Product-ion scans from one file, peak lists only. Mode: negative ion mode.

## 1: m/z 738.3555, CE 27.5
MZ|Height
61.987|9999

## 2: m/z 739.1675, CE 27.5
MZ|Height
59.013|9999
71.013|3711
73.028|4099
83.013|1410
89.023|810
101.023|4299
109.028|1110
113.023|1410
119.034|510
125.023|850
131.034|460
137.023|780
143.034|540
149.044|660
161.024|960
161.045|1140
177.019|4289
289.072|1570
339.051|960
449.087|510
587.120|890
739.167|490

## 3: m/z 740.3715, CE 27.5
MZ|Height
61.987|9999

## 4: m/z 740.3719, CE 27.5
MZ|Height
61.987|9999
209.118|850
210.122|410
293.212|510
294.216|400

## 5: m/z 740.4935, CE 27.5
MZ|Height
61.987|9999
680.506|270

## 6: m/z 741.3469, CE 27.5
MZ|Height
59.013|750
61.987|1340
71.013|440
83.049|270
89.023|400
101.023|240
119.034|290
149.024|480
164.047|310
175.003|450
190.026|1110
205.050|650
209.118|9999
210.121|570
227.128|2519
235.082|260
253.092|650
285.042|430
355.248|290
373.260|710
445.207|1160
535.313|2190

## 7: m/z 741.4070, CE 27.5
MZ|Height
59.012|1010
61.987|990
71.013|990
78.958|600
97.065|500
125.023|490
151.112|1720
152.995|1269
169.123|8061
170.126|490
197.118|2209
209.117|790
213.113|1050
253.092|640
253.217|370
277.217|1670
291.196|750
309.206|840
431.191|510
449.200|620
505.257|1600
741.404|9999

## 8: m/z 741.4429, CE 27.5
MZ|Height
59.013|410
61.987|9999
71.013|280
83.049|390
152.995|240
195.138|1110
209.118|7138
210.122|560
211.135|250
212.137|200
227.128|850
253.093|1470
277.217|1479
295.228|8617
296.231|1030
505.259|420

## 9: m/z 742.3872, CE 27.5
MZ|Height
61.987|9999
88.987|270

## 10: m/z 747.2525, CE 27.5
MZ|Height
59.013|9999
455.177|290
473.183|390
496.139|250
512.133|970
526.150|1030
527.152|450
601.192|370
613.197|210
614.202|6860
615.204|2170
646.191|1050
647.199|280
687.235|530
747.252|5170

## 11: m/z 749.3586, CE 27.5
MZ|Height
61.987|1310
72.992|500
75.007|9999
209.118|6557
210.121|340
227.128|1190
253.093|350

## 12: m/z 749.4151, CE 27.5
MZ|Height
71.013|900
78.985|790
79.956|1300
80.964|8598
85.028|300
87.008|260
94.980|2010
101.023|330
106.980|360
122.974|420
125.023|230
134.975|760
136.991|210
148.990|690
152.985|510
164.986|1360
206.996|470
211.133|210
225.007|2090
255.233|260
493.172|310
749.415|9999

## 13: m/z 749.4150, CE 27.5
MZ|Height
61.987|240
71.013|910
78.985|970
79.956|1390
80.964|9999
85.028|320
87.008|350
94.980|2450
97.028|270
101.023|310
106.980|550
122.975|380
125.023|440
134.975|620
148.991|710
152.985|650
164.985|2020
206.996|450
225.007|2510
493.175|490
714.805|220
749.415|9618

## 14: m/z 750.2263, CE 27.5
MZ|Height
59.013|980
61.987|9999
616.206|280
617.206|490

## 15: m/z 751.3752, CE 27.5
MZ|Height
72.992|300
75.007|9999
277.217|270
397.135|550

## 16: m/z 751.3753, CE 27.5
MZ|Height
72.992|260
75.007|9999
277.217|330
397.135|630
415.145|210

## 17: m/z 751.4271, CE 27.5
MZ|Height
59.012|1490
61.987|900
71.012|1420
89.023|620
101.023|880
111.080|850
177.127|920
195.138|1889
205.122|600
211.133|920
221.118|5678
223.134|5917
239.129|9999
240.132|740
253.093|2459
275.202|620
291.197|5151
292.200|640
293.212|9589
294.216|990
475.218|1220
751.427|730

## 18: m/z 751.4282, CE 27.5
MZ|Height
59.012|530
61.987|270
69.033|250
71.013|480
89.023|310
101.023|380
111.081|660
113.023|240
167.107|280
179.144|410
195.139|890
197.118|3081
205.123|960
211.135|420
223.134|9999
224.137|760
235.082|540
253.093|1280
291.197|1360
309.207|4580
310.212|390
459.223|1040

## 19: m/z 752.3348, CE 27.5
MZ|Height
61.987|9999

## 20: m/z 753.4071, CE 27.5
MZ|Height
59.013|450
61.987|3579
71.013|440
83.049|630
89.023|310
101.023|260
109.065|380
163.112|400
165.127|260
171.102|990
207.102|220
209.118|9999
210.121|690
227.128|1190
235.082|280
253.093|1010
289.181|4528
290.185|390
307.191|280
499.306|230
735.392|600
753.410|370

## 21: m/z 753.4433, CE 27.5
MZ|Height
59.013|1340
71.012|220
101.023|200
169.123|550
197.118|9999
198.121|500
253.093|560
277.217|4729
278.221|390
433.208|630

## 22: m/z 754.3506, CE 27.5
MZ|Height
61.987|9999

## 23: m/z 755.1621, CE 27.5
MZ|Height
61.987|9999
96.959|300
107.013|340
121.028|430
123.044|350
133.028|670
135.044|1040
145.029|270
151.003|1160
153.055|310
161.024|1739
178.999|590
179.034|1140
209.119|260
255.029|510
271.025|610
285.041|610
300.027|760
301.035|3440
302.039|240
593.130|860
755.162|1110

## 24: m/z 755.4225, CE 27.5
MZ|Height
59.012|530
71.013|580
83.049|500
89.023|320
101.023|410
111.080|560
163.112|440
165.128|300
171.102|920
197.118|2700
199.134|280
209.118|9999
210.121|640
211.133|580
225.113|430
227.128|1639
235.082|370
253.093|1570
291.197|1660
293.212|850
309.207|4360
310.211|450

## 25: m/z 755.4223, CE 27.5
MZ|Height
59.013|500
71.013|400
83.049|480
89.023|240
101.023|350
111.080|480
163.112|430
165.128|270
169.123|240
171.102|260
197.118|2400
209.118|9999
210.121|590
211.133|470
227.128|1180
235.082|360
253.093|1429
291.197|1200
293.212|260
309.207|3899
310.211|380

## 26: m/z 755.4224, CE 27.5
MZ|Height
59.013|430
71.013|340
83.049|470
89.023|230
101.023|270
111.080|390
163.112|410
165.128|300
171.102|210
197.118|1980
209.118|9999
210.121|580
211.133|290
227.128|1170
235.082|310
253.093|1140
291.197|1379
309.207|3430
310.210|320

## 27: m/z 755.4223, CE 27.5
MZ|Height
59.013|430
71.013|420
83.049|540
89.023|230
101.023|320
111.080|400
145.029|260
163.112|370
165.127|260
171.102|210
195.138|220
197.118|1639
209.118|9999
210.121|640
211.133|360
227.128|1460
235.082|260
253.093|1529
291.197|1820
309.207|5078
310.211|520
315.049|220

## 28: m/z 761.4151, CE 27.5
MZ|Height
71.013|650
73.028|140
78.985|470
79.956|920
80.964|5829
85.028|210
87.007|210
94.980|1340
101.023|180
106.980|220
122.974|250
125.023|200
134.975|420
148.990|540
152.986|330
164.985|950
206.996|200
225.007|1620
255.233|150
505.174|200
537.271|210
761.414|9999

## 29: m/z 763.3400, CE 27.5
MZ|Height
60.992|1789
61.987|510
88.987|9999
89.023|400
209.118|330

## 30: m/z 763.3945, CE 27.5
MZ|Height
71.013|710
78.985|610
79.956|1170
80.964|6498
85.028|250
87.008|230
94.980|1620
97.028|160
101.023|180
106.980|300
122.975|330
125.023|190
134.975|380
148.991|570
152.986|610
164.985|1240
206.996|300
225.007|2140
255.233|180
507.153|320
537.274|160
763.394|9999

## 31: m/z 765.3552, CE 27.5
MZ|Height
60.992|1730
87.008|260
88.003|320
88.987|9999
89.023|1590

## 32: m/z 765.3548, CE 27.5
MZ|Height
60.992|1839
88.003|270
88.987|9999
89.023|1120

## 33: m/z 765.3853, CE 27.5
MZ|Height
59.013|5278
61.987|290
123.007|1410
137.024|700
138.031|700
151.039|280
163.039|200
193.086|1860
211.097|220
215.071|1670
216.078|350
258.161|400
277.217|260
284.142|2040
285.144|200
299.165|9999
300.168|1160
493.258|550

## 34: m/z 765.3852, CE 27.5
MZ|Height
59.013|5761
61.987|890
80.964|500
123.008|1479
137.023|670
138.031|770
151.039|390
162.031|270
167.070|290
193.086|2250
209.118|720
215.071|1899
216.077|430
255.233|330
256.236|310
258.162|430
284.142|2409
285.145|290
299.165|9999
300.168|1280
493.259|410
691.440|550

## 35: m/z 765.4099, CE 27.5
MZ|Height
71.013|630
73.028|170
78.985|580
79.956|1200
80.964|6337
87.008|250
94.980|1529
97.028|170
101.023|210
106.980|280
122.975|320
125.023|240
134.975|410
136.990|140
148.990|630
152.985|610
164.985|1190
206.997|200
225.007|2080
255.233|170
509.171|330
765.410|9999

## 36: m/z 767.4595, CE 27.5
MZ|Height
59.013|1390
61.987|440
71.013|360
79.956|240
80.964|1160
82.960|510
94.980|240
101.023|260
183.138|640
211.133|9999
212.137|590
225.007|250
253.093|630
277.217|4790
278.221|560
447.223|710

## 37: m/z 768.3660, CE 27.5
MZ|Height
61.987|9999

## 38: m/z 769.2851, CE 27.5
MZ|Height
61.987|8817
109.028|2920
123.044|2330
124.016|4960
125.023|3010
137.024|3059
151.039|3210
161.024|3469
164.011|1170
175.039|1130
203.071|1410
205.051|1120
245.082|1770
289.072|9999
299.056|1140
317.176|8778
451.103|2040
479.208|3459
599.229|6410
600.231|1510
617.239|4689
769.290|2450

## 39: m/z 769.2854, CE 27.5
MZ|Height
57.033|760
61.987|9999
109.029|1300
123.044|1000
124.016|1610
125.023|4650
137.024|1839
151.039|860
161.024|2240
165.019|1429
245.081|530
255.030|550
256.037|720
289.071|2710
317.176|2350
451.104|530
479.208|970
481.224|1639
599.228|3589
600.231|820
617.239|2049
769.281|800

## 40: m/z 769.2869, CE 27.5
MZ|Height
57.033|790
61.987|9999
109.029|890
123.044|1100
124.015|1600
125.023|4541
137.023|1689
151.039|890
161.024|1949
165.018|990
203.071|610
205.050|690
255.030|600
256.037|700
289.072|2690
317.176|2639
479.207|950
481.224|1050
599.229|3491
600.233|810
617.240|1680
769.296|570

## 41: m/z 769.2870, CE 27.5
MZ|Height
57.033|1650
61.987|7709
109.028|3730
123.044|3269
124.016|5629
125.024|6699
137.023|4270
149.023|1510
151.039|1999
161.024|4689
165.018|1739
203.071|1570
245.082|1870
256.037|1739
289.072|9999
317.176|8998
451.104|1789
479.208|3779
599.229|8417
600.234|1529
617.239|5927
769.282|2440

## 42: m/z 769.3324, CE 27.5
MZ|Height
61.987|3840
71.012|840
78.985|640
79.956|1520
80.964|7997
94.980|1770
109.028|710
124.016|620
125.023|3200
134.975|680
137.024|790
148.990|770
152.985|640
161.024|1260
164.985|1550
225.007|2571
289.072|1190
317.175|770
481.223|810
599.228|1650
617.240|680
769.332|9999

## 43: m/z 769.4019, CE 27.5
MZ|Height
59.012|2090
61.987|970
71.013|2199
83.049|1010
85.028|1200
101.023|1110
109.065|1860
125.023|1319
171.102|5029
195.139|1450
201.112|1850
207.102|1240
209.118|8559
223.133|1850
225.113|2230
227.128|1490
235.082|1220
247.134|1600
253.093|2480
289.181|9999
305.176|2661
327.217|1269

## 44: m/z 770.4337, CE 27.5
MZ|Height
61.987|9999
80.964|310

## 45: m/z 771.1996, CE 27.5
MZ|Height
59.013|9999
71.013|1100
73.028|450
85.028|510
89.023|380
101.023|900
107.013|400
113.023|490
121.029|270
125.023|410
151.003|1360
161.045|510
178.998|720
243.030|720
255.030|1680
269.103|1020
271.025|3320
272.029|290
300.028|4709
301.035|3320
311.114|450
771.199|4199

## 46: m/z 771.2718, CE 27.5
MZ|Height
59.013|9999
71.013|1010
73.028|390
83.012|230
85.028|520
89.023|410
99.008|270
101.023|950
113.023|450
149.044|270
151.003|330
161.045|420
178.998|200
255.030|420
269.103|1050
271.025|850
300.027|1250
301.035|1060
311.114|610
415.160|200

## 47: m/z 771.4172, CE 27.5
MZ|Height
59.012|430
61.987|940
71.013|560
83.049|570
89.023|250
101.023|380
109.065|800
113.023|240
163.112|450
165.127|220
197.118|1560
209.118|9999
210.121|500
211.133|1020
227.128|1330
235.082|350
235.134|260
253.093|1319
289.182|220
307.192|300
325.202|3620
326.205|390

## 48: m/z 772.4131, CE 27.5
MZ|Height
61.987|9999
116.927|670
117.928|250

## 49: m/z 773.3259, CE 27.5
MZ|Height
78.958|770
79.956|270
96.959|9999

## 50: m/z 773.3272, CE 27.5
MZ|Height
78.958|760
79.956|270
96.959|9999

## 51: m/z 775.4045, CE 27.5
MZ|Height
61.987|550
70.104|750
71.012|330
101.023|300
195.138|310
209.118|8319
210.120|340
227.129|2030
253.092|1550
275.203|480
293.212|9999
294.216|1030
346.826|250
409.145|250
416.989|270
445.207|700
529.303|630
775.403|3191

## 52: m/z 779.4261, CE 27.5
MZ|Height
71.013|820
78.985|660
79.956|1429
80.964|8261
85.028|270
87.008|380
94.980|1789
101.024|310
106.980|350
122.975|360
125.024|280
134.975|590
148.990|490
152.985|570
164.985|1170
206.995|250
225.007|2159
358.909|180
509.171|320
779.426|9999

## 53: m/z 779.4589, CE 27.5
MZ|Height
59.013|1920
61.987|560
71.013|360
80.964|200
101.023|320
167.107|300
179.143|270
195.139|980
205.123|940
223.134|9999
224.137|680
235.083|210
253.093|870
277.217|6318
278.221|600
441.213|250
459.224|1600

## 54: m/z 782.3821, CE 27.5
MZ|Height
61.987|9999

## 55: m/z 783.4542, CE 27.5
MZ|Height
59.012|1080
61.987|850
70.032|600
71.012|280
89.023|360
101.023|430
125.023|880
183.138|750
195.137|500
209.118|1379
211.133|9999
212.137|760
223.133|330
235.082|300
253.092|1520
275.201|390
277.217|510
293.180|370
293.212|6459
293.245|380
294.215|530
447.223|650

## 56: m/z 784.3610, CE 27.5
MZ|Height
61.987|9999

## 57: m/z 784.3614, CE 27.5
MZ|Height
61.987|9999

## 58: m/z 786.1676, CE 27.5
MZ|Height
61.987|9999
117.033|230
119.049|230
145.029|880
163.039|210
255.030|310
284.033|330
285.040|1250
437.124|360
723.172|750

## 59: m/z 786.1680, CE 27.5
MZ|Height
61.987|9999
117.033|580
119.049|620
145.029|2300
163.039|650
187.039|420
227.035|450
229.050|360
255.030|900
283.025|220
284.033|850
285.040|3840
286.044|260
437.124|1130
577.135|260
723.172|2510
724.176|510

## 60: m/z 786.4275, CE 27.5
MZ|Height
61.987|9999
209.118|270
277.217|220
712.420|240

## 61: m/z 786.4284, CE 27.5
MZ|Height
61.987|9999

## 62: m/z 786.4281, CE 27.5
MZ|Height
61.987|9999

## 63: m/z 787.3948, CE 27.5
MZ|Height
61.987|2680
71.013|1100
73.028|200
78.985|810
79.956|1670
80.964|9638
85.028|410
87.007|440
94.980|2090
97.028|230
101.023|380
106.980|470
122.975|390
125.023|290
134.975|670
148.990|820
152.985|800
164.985|1650
206.997|310
209.118|380
225.007|2250
787.394|9999

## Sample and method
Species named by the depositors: Cinnamomum camphora
Acquired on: Q Exactive
Title: Reference metabolome of Cinnamomum camphora, several tissues, redundant spectra removed
